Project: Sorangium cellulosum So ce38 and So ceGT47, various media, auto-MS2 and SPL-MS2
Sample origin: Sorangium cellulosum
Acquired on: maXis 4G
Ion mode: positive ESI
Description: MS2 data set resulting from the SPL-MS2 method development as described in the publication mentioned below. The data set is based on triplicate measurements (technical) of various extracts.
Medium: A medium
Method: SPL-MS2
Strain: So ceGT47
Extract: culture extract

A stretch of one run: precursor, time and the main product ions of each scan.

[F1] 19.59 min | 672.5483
m/z,intensité
239.235,23
269.176,26
313.272,24
335.219,29
336.224,21
339.288,23
385.296,47
494.390,22
533.485,23
534.420,31
605.470,25
631.505,22
636.532,100
637.533,21
653.437,67
654.442,48
670.516,31

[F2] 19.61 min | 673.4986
m/z,intensité
239.235,7
313.278,6
333.201,6
389.234,6
391.244,7
531.474,7
632.507,5
636.534,29
637.535,10
670.473,6
671.482,52
673.498,100

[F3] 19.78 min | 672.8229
m/z,intensité
279.269,4
306.279,4
531.475,100
532.479,37
533.482,9
622.514,6
636.532,21
637.539,17
653.476,5

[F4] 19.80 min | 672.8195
m/z,intensité
277.215,5
279.268,6
439.376,6
467.376,5
531.475,100
532.480,43
533.481,20
622.519,5
636.531,27
637.535,9
638.538,6

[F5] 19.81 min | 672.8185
m/z,intensité
277.216,4
278.247,9
279.270,7
341.305,6
438.296,4
529.459,5
531.476,100
532.479,42
533.482,10
622.512,8
636.531,17
637.534,9
653.472,4

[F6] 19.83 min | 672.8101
m/z,intensité
227.130,7
277.212,5
278.245,9
339.287,5
351.250,7
395.255,5
439.376,5
531.476,100
532.479,46
533.483,12
534.497,6
636.531,19
637.536,18

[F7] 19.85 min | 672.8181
m/z,intensité
227.127,5
278.247,6
279.270,4
333.207,4
340.297,4
351.250,5
511.395,3
531.475,100
532.481,26
533.483,11
622.511,5
636.533,20
637.534,8
638.538,4
648.511,3
654.481,5

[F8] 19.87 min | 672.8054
m/z,intensité
227.128,8
261.259,4
277.214,4
278.246,8
306.281,4
339.289,4
531.476,100
532.478,45
533.481,6
622.509,3
631.489,3
636.531,20
637.534,9
638.531,4

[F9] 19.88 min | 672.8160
m/z,intensité
227.128,11
278.243,6
333.203,4
339.289,5
531.475,100
532.478,58
533.483,16
636.531,25
637.534,11

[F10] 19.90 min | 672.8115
m/z,intensité
227.128,6
278.251,9
279.269,4
280.273,5
391.243,5
395.257,5
531.476,100
532.479,37
533.484,18
636.529,21
637.535,6

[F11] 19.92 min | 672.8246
m/z,intensité
217.195,4
277.214,5
278.249,7
279.268,9
531.476,100
532.479,36
533.482,8
636.528,16
637.535,6

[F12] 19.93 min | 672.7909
m/z,intensité
278.249,6
279.267,5
306.280,10
340.295,5
389.223,5
438.298,5
531.475,100
532.478,41
533.479,15
636.532,24
637.533,21
669.474,5
